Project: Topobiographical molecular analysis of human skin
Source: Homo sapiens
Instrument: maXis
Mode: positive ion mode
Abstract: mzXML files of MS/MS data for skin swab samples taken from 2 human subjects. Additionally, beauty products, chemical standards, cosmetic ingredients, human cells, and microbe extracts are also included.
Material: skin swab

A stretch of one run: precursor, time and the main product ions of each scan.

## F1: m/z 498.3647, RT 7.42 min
135.121:8 175.007:6 199.131:7 243.144:8 281.250:5 283.260:100 284.269:6 287.181:6 296.737:7 368.236:8 377.220:5 419.378:6 434.072:6 457.145:6 481.837:7 489.852:19 490.353:19 490.856:10 492.330:34 492.839:5 493.333:14 496.850:7

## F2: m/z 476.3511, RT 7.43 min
97.099:10 131.055:8 177.115:8 188.110:9 210.113:9 218.093:8 232.129:8 274.188:8 277.099:8 283.264:100 284.265:24 285.265:13 351.704:8 377.206:14 378.213:9 382.196:11 407.918:8 415.158:8 435.079:8 459.324:8 467.840:33 468.336:27 468.843:6 469.349:8 470.317:39 470.815:17 471.315:8 476.350:9

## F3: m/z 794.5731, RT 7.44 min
117.095:3 175.138:2 231.192:3 232.202:5 233.183:3 244.165:3 283.262:10 309.240:3 321.733:3 354.233:3 381.943:4 389.253:4 415.340:2 423.819:3 431.789:2 466.304:2 473.251:3 564.401:3 647.063:3 657.350:3 705.949:3 722.431:3 774.609:3 781.536:6 782.548:3 790.614:9 791.628:6 794.570:100

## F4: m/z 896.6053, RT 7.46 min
283.261:11 284.268:16 372.798:12 420.853:13 807.098:11 831.844:12 845.877:13 874.319:11 892.630:24 893.640:10 896.600:100

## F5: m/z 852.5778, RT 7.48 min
131.075:9 283.267:7 284.270:10 312.257:10 337.104:13 559.287:8 572.911:14 595.336:11 632.944:10 687.607:12 747.672:10 807.982:7 831.590:8 841.049:9 848.621:11 849.558:10 849.615:21 850.916:6 852.575:100

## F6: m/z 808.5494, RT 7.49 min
141.116:11 284.270:9 285.266:10 311.295:7 344.980:9 365.127:9 401.813:11 435.208:10 551.329:12 716.548:9 734.790:10 772.933:9 792.221:9 804.490:9 804.589:6 805.207:9 805.599:23 806.911:9 808.549:100

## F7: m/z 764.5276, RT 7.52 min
173.155:16 283.266:16 284.287:15 309.285:17 311.299:15 327.202:17 350.262:16 365.129:17 438.224:16 455.505:16 489.296:17 507.281:13 576.906:17 702.430:21 743.557:13 752.011:17 752.999:19 754.052:16 760.534:16 760.585:25 760.987:17 764.524:100

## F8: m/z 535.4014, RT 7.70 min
102.067:8 113.066:8 131.071:7 133.082:14 135.103:7 141.114:7 268.978:8 283.272:8 357.349:7 364.286:7 383.962:7 405.744:10 414.756:7 430.929:7 473.748:7 495.150:7 526.206:10 526.888:24 527.387:30 527.885:16 528.379:9 529.463:8 529.867:11 532.349:7 532.794:8 533.137:6 533.270:6 535.404:100

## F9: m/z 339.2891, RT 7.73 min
160.112:7 163.074:5 274.826:7 325.908:7 337.103:100 337.749:8 339.286:53

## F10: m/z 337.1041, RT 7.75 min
107.072:8 115.867:3 128.144:4 151.095:5 155.142:4 177.093:5 190.899:3 199.010:5 262.915:4 307.835:4 331.206:4 335.181:3 335.227:4 337.104:100

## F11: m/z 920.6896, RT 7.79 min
153.995:11 161.034:10 167.948:11 247.935:15 250.912:25 266.941:11 299.928:14 319.934:27 321.925:25 341.930:14 431.944:13 433.945:16 453.951:22 454.931:15 543.963:15 545.964:28 565.967:34 655.979:13 657.968:17 675.981:12 677.977:69 678.058:12 678.953:21 789.990:100 790.984:13 791.028:14 808.012:12 920.693:12

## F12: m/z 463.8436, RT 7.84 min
115.113:39 117.092:24 173.153:81 175.130:13 185.134:21 203.111:11 214.155:37 231.196:26 232.199:23 233.174:15 243.174:49 270.217:18 289.234:19 371.241:14 383.311:77 384.315:20 405.313:14 447.293:13 452.846:46 453.354:51 453.843:17 455.326:89 455.828:79 456.330:24 456.829:15 461.357:15 463.840:100

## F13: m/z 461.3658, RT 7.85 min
115.112:41 117.092:15 173.153:51 174.151:17 175.133:19 214.155:28 231.193:10 233.175:11 243.175:16 269.718:11 272.198:29 289.240:9 298.739:17 301.221:12 330.240:13 362.331:14 379.357:10 383.315:33 384.321:11 387.268:8 405.220:10 427.299:10 452.849:62 453.350:37 453.854:15 455.328:100 455.827:53 456.332:21

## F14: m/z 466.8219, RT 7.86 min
111.086:9 115.113:22 117.092:9 141.112:9 155.103:12 173.153:13 185.135:17 203.109:10 214.156:63 231.193:11 243.176:38 272.197:17 273.198:10 301.217:18 301.724:9 330.222:9 340.713:10 369.225:9 430.292:15 455.327:20 455.830:56 456.335:18 456.827:17 459.277:10 460.291:11 463.845:52 464.339:38 466.818:100

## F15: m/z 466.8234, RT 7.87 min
173.154:45 174.166:17 185.132:48 214.155:42 231.194:21 233.200:16 239.130:15 243.176:23 244.179:17 272.194:51 272.698:29 296.980:15 301.225:23 313.182:15 329.204:15 347.271:25 398.278:14 411.500:18 425.925:15 455.328:94 455.832:100 463.844:74 464.299:14 464.348:39 464.844:37 465.310:25 466.820:100

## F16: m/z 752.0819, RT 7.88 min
115.077:7 115.110:13 117.090:7 123.941:7 173.155:15 175.133:7 218.087:9 233.173:7 291.221:9 301.147:8 307.250:8 352.189:7 365.135:9 385.796:7 398.806:7 438.187:7 469.784:7 490.846:8 583.491:9 625.290:7 715.096:11 743.541:8 743.655:8 746.032:7 749.539:39 750.039:7 750.535:29 752.072:100

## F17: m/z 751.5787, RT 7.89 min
99.078:6 115.075:6 115.114:7 117.092:6 134.120:8 173.155:6 185.144:8 217.107:6 241.204:7 278.282:6 337.083:7 338.727:6 365.126:6 367.134:6 373.766:6 387.168:7 427.326:7 435.830:8 543.392:6 545.364:6 731.431:6 743.048:7 743.570:10 744.057:6 749.404:6 749.489:5 749.527:16 751.571:100

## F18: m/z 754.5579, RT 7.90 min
115.113:10 131.073:9 144.935:8 173.153:13 178.111:9 231.191:26 233.177:11 298.733:8 312.862:8 349.256:8 359.909:8 473.004:8 534.369:9 585.779:9 610.803:9 628.860:8 646.734:8 674.109:10 693.422:8 712.929:10 743.571:17 744.554:16 751.172:10 751.574:81 752.075:100 752.377:9 752.579:61 754.552:60

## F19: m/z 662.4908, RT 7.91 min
145.121:18 163.079:8 175.141:9 244.966:8 247.882:6 289.239:12 291.089:6 291.720:6 299.290:6 305.173:6 346.159:6 353.211:8 355.180:6 358.262:6 366.273:7 367.183:7 381.924:6 399.275:6 400.256:6 434.051:6 475.355:6 561.085:7 574.411:9 618.917:7 642.508:9 646.289:7 659.545:6 662.488:100

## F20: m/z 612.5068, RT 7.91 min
133.089:10 177.112:8 178.116:9 179.083:9 214.977:7 221.133:9 265.164:8 306.734:9 309.185:5 313.307:19 357.341:10 365.129:7 372.221:6 493.845:7 543.971:9 551.443:7 595.476:44 596.477:15 597.311:8 597.482:5 612.503:100

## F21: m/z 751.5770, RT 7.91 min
115.112:7 116.116:8 117.091:11 132.980:9 159.140:7 173.153:19 174.157:13 175.130:8 231.196:7 233.172:7 261.110:7 290.238:8 291.224:8 328.905:8 427.307:8 447.289:8 453.941:7 465.340:7 501.879:9 635.177:9 637.404:8 671.030:7 671.700:7 729.861:7 740.048:7 744.056:14 744.555:8 751.570:100

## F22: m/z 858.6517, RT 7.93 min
112.117:8 257.243:9 277.980:11 283.259:10 296.137:8 337.104:7 490.418:9 708.724:8 751.749:10 781.696:8 819.844:8 841.627:12 842.628:7 858.648:100

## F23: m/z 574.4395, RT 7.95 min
208.095:16 216.925:13 243.947:15 261.113:12 311.288:13 365.134:29 555.452:13 572.515:12 574.434:100

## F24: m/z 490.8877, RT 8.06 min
115.112:21 117.091:8 173.153:45 174.158:6 175.132:6 185.134:7 214.155:13 231.196:14 232.199:5 233.174:6 243.174:21 269.720:7 272.194:10 289.237:6 298.739:8 327.759:6 330.738:5 347.275:6 405.319:4 473.356:7 481.872:100 482.372:46 482.874:18 484.348:66 484.850:29 485.352:11 490.888:13

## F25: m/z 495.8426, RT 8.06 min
115.112:19 116.116:15 117.091:12 173.153:42 174.158:9 185.133:13 193.138:7 214.153:31 231.193:17 232.198:6 243.175:20 244.166:14 272.197:16 272.700:13 289.240:8 301.218:14 301.721:11 313.202:10 330.236:8 371.240:17 484.350:89 484.850:49 485.349:21 485.849:12 492.861:93 493.366:87 493.864:43 495.841:100

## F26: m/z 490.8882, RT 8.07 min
115.112:30 116.115:5 117.092:17 173.154:54 175.132:9 214.156:19 231.195:21 233.173:14 243.176:26 269.720:15 270.220:6 270.729:4 272.198:15 289.236:9 298.738:11 299.241:7 301.219:19 327.762:5 330.237:5 347.282:11 405.319:8 481.871:100 482.374:69 482.873:13 484.349:84 484.851:31 485.355:18 490.888:22

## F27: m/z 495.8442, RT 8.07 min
115.112:26 117.091:11 173.153:34 174.154:8 185.135:18 214.155:22 231.196:11 243.176:26 272.195:18 272.698:9 273.166:5 273.199:10 289.233:7 301.219:17 301.716:9 330.238:7 369.270:6 371.242:8 388.289:5 429.282:8 484.350:59 484.851:55 485.348:35 485.854:10 492.862:100 493.363:62 493.865:22 495.841:93

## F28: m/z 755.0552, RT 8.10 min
115.064:6 115.113:17 173.154:16 174.154:10 231.197:8 255.171:6 269.719:6 328.256:5 345.907:6 349.269:6 351.267:5 365.137:6 367.137:6 371.239:5 387.265:5 407.295:5 429.271:5 695.916:5 707.148:5 725.324:6 743.073:10 746.531:9 751.576:39 752.069:100 752.234:5 752.575:63 753.077:21 755.048:23

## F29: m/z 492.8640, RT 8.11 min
115.111:13 117.091:10 173.153:46 174.154:11 175.137:10 185.134:18 214.154:12 231.193:15 233.174:10 241.196:7 243.177:18 272.197:12 289.240:9 298.736:10 301.217:10 301.722:9 328.764:7 369.265:8 481.872:53 482.370:34 482.873:15 483.372:8 484.350:83 484.850:42 485.349:15 490.383:12 490.882:10 492.862:100

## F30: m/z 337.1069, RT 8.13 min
154.099:5 184.884:3 255.022:4 257.186:3 319.277:5 324.209:3 335.178:3 337.103:100

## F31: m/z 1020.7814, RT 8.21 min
117.093:5 173.153:6 231.202:11 232.199:6 249.198:5 253.175:5 309.149:5 310.230:6 539.326:6 606.824:7 757.911:7 819.634:6 925.492:5 927.619:6 928.617:7 1003.770:4 1004.742:4 1005.745:5 1018.180:5 1020.777:100

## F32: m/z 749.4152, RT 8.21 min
116.082:10 117.093:12 134.111:10 173.153:29 177.046:10 200.863:10 231.193:13 233.174:12 243.185:11 269.719:26 270.219:10 298.746:11 309.135:10 347.280:21 414.825:10 415.316:9 444.342:10 472.861:10 585.427:10 598.454:10 629.467:24 630.467:16 631.462:11 648.483:12 734.768:12 743.058:21 743.564:15 749.407:100

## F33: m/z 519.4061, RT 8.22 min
115.111:12 117.089:7 173.152:33 174.157:7 175.132:8 185.137:5 231.195:16 233.173:7 241.202:5 243.176:17 269.721:28 270.218:14 272.195:11 289.238:6 298.741:8 299.244:10 301.215:8 405.319:5 429.283:5 445.319:5 510.890:100 511.394:50 511.893:24 512.392:11 512.887:5 513.367:30 513.874:26 519.403:51

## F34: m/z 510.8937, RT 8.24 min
115.112:31 116.115:9 117.090:31 173.152:65 174.157:22 175.130:13 212.176:9 214.155:16 231.196:47 232.196:15 233.178:14 234.180:10 241.199:13 243.175:24 269.718:36 270.218:17 289.237:18 291.225:8 298.737:26 299.242:25 307.252:10 347.281:12 349.263:8 405.325:9 462.343:9 463.358:11 464.842:8 510.891:100

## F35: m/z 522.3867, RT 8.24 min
115.112:16 117.091:17 173.154:47 174.156:11 175.131:10 214.155:22 231.196:24 233.173:11 234.178:8 241.202:12 243.176:16 251.190:7 269.718:11 289.241:12 298.738:6 301.219:13 330.240:7 347.278:7 510.890:85 511.394:64 511.890:42 513.368:95 513.869:45 514.372:20 519.402:49 519.906:38 520.401:17 522.385:100

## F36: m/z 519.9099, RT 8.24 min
115.112:11 117.090:21 173.153:45 175.132:11 185.131:6 214.154:18 231.195:17 232.198:11 233.175:14 241.200:6 243.175:9 269.718:17 272.198:15 272.695:7 289.234:10 298.738:9 301.216:11 328.262:10 347.278:6 502.376:5 510.891:100 511.394:68 511.894:37 512.394:10 513.368:46 513.871:33 514.370:12 519.905:49

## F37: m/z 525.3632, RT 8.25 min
115.113:12 173.152:17 185.129:7 214.153:12 231.193:16 232.197:6 243.174:6 255.156:5 272.197:8 272.699:17 301.212:9 330.742:6 369.264:5 416.738:4 447.289:6 486.846:7 505.342:6 513.370:27 513.870:27 514.369:16 514.869:7 521.883:39 522.382:100 522.884:51 523.384:25 525.361:50

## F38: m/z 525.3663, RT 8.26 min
115.112:4 173.154:20 174.156:4 185.134:6 214.155:13 231.197:8 243.172:11 272.195:7 272.700:10 301.218:5 330.240:6 445.320:5 485.341:6 513.369:16 513.871:41 514.373:17 514.870:7 521.883:44 522.384:100 522.887:64 523.386:20 525.366:42

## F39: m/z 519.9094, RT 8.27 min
115.112:22 117.092:13 173.154:51 174.158:7 175.133:7 214.154:11 231.195:19 233.175:6 241.199:7 243.176:13 269.719:19 272.197:10 289.239:6 298.739:11 299.241:5 301.217:15 327.761:5 330.238:5 347.279:6 405.318:5 510.893:100 511.394:89 511.893:21 512.398:8 513.370:60 513.872:23 514.373:7 519.907:56

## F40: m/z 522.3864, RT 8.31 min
115.112:27 117.090:11 173.153:49 174.156:14 214.154:24 231.195:20 233.174:11 243.176:25 269.718:13 270.221:9 272.198:17 289.236:7 298.740:9 301.217:11 301.718:6 330.236:8 347.278:6 510.891:52 511.393:51 511.896:19 512.396:5 513.369:60 513.870:33 514.371:10 519.404:41 519.907:43 520.406:19 522.384:100

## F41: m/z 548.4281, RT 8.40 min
115.111:19 117.090:14 173.152:18 203.159:6 214.159:9 231.194:18 232.198:7 233.177:15 269.720:10 270.729:6 272.199:6 298.734:18 301.220:6 301.727:6 302.715:6 327.770:7 337.261:6 405.319:9 406.209:7 443.831:6 539.913:50 540.415:58 540.921:9 541.425:12 542.392:22 542.891:8 543.393:8 548.428:100

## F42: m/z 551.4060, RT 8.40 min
108.084:7 115.112:15 116.112:6 173.153:40 175.134:6 231.195:13 243.174:6 252.899:6 270.219:7 289.237:10 298.729:7 307.748:7 356.789:6 429.281:7 539.907:38 540.416:28 540.917:14 541.419:9 542.389:23 542.889:19 543.405:13 547.078:6 548.430:49 548.506:6 548.927:60 549.430:13 549.783:6 551.404:100

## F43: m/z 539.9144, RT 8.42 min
115.111:33 117.093:20 159.136:19 173.154:50 174.157:19 175.135:22 214.154:40 231.193:50 233.175:37 234.178:13 241.199:18 243.174:19 244.180:18 269.720:36 270.217:18 272.196:32 289.241:22 298.738:24 299.236:17 301.216:24 301.722:12 327.763:24 330.240:15 347.277:16 371.234:14 405.319:13 407.299:13 539.912:100

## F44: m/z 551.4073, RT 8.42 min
115.112:36 117.091:14 173.153:46 174.159:10 214.158:7 231.195:31 232.198:9 233.171:7 243.174:16 269.717:11 289.231:8 298.744:14 299.243:10 330.238:8 405.321:10 527.990:7 539.912:63 540.412:66 540.914:28 541.419:12 542.392:63 542.891:37 543.396:19 543.893:11 548.426:41 548.927:95 549.428:76 551.403:100

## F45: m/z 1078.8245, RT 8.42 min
115.110:8 117.091:3 159.080:5 166.920:4 173.155:6 216.923:4 231.194:7 233.178:4 252.899:4 289.233:5 521.387:6 650.840:4 693.453:4 999.716:4 1003.951:5 1006.958:4 1037.367:4 1061.782:4 1062.789:6 1063.772:3 1078.818:100

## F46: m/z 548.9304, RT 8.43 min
115.075:5 115.112:16 116.114:4 117.091:15 173.152:26 214.154:8 231.194:13 232.195:4 233.175:7 243.175:8 269.718:15 272.196:6 289.232:4 291.215:5 298.740:12 299.241:7 327.763:4 347.279:4 356.779:6 539.912:100 540.413:65 540.913:27 541.422:6 542.392:37 542.890:28 543.390:6 548.926:77

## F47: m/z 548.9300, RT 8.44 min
115.111:19 117.090:18 173.154:35 175.132:5 214.152:6 231.194:20 233.174:8 241.199:6 243.176:10 269.720:14 270.222:4 272.197:8 289.236:11 290.239:5 298.740:14 299.241:7 301.218:8 327.760:11 356.784:7 405.316:5 539.912:100 540.413:65 540.914:26 541.418:11 542.390:28 542.890:22 543.391:9 548.928:89

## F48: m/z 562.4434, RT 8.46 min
117.093:8 173.156:12 175.127:7 194.928:8 207.021:7 218.924:8 231.198:16 291.224:8 337.086:8 354.842:7 385.799:7 439.823:7 454.313:9 478.780:7 481.394:7 481.913:8 540.411:12 546.482:7 550.366:7 554.425:22 554.924:20 558.885:12 559.387:17 559.889:13 560.368:14 560.385:15 560.859:16 562.441:100

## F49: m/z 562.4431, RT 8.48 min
107.967:7 115.110:15 117.089:9 173.150:14 173.181:7 174.157:6 231.193:11 232.183:6 244.845:6 265.180:5 280.691:5 289.244:8 337.115:7 362.894:6 397.053:6 519.514:6 539.920:12 550.352:6 550.880:7 553.926:25 554.432:12 554.917:14 558.896:8 559.392:17 559.882:19 560.372:12 560.861:7 562.441:100

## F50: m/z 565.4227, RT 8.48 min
117.093:15 173.156:18 233.181:10 243.177:10 342.282:21 375.324:11 400.324:10 400.893:10 426.311:11 463.397:12 481.792:10 510.728:11 524.911:11 539.907:17 542.891:13 553.925:11 554.927:23 555.949:11 561.854:18 561.928:13 562.361:20 562.398:21 562.442:49 562.878:16 562.942:69 563.444:41 563.626:12 565.419:100

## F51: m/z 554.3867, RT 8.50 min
115.112:6 173.153:22 185.135:7 214.156:14 231.195:7 243.177:11 272.197:9 272.698:11 301.215:8 301.719:5 330.240:6 542.390:18 542.890:27 543.391:21 543.897:6 550.903:66 551.406:100 551.907:68 552.408:35 554.385:48
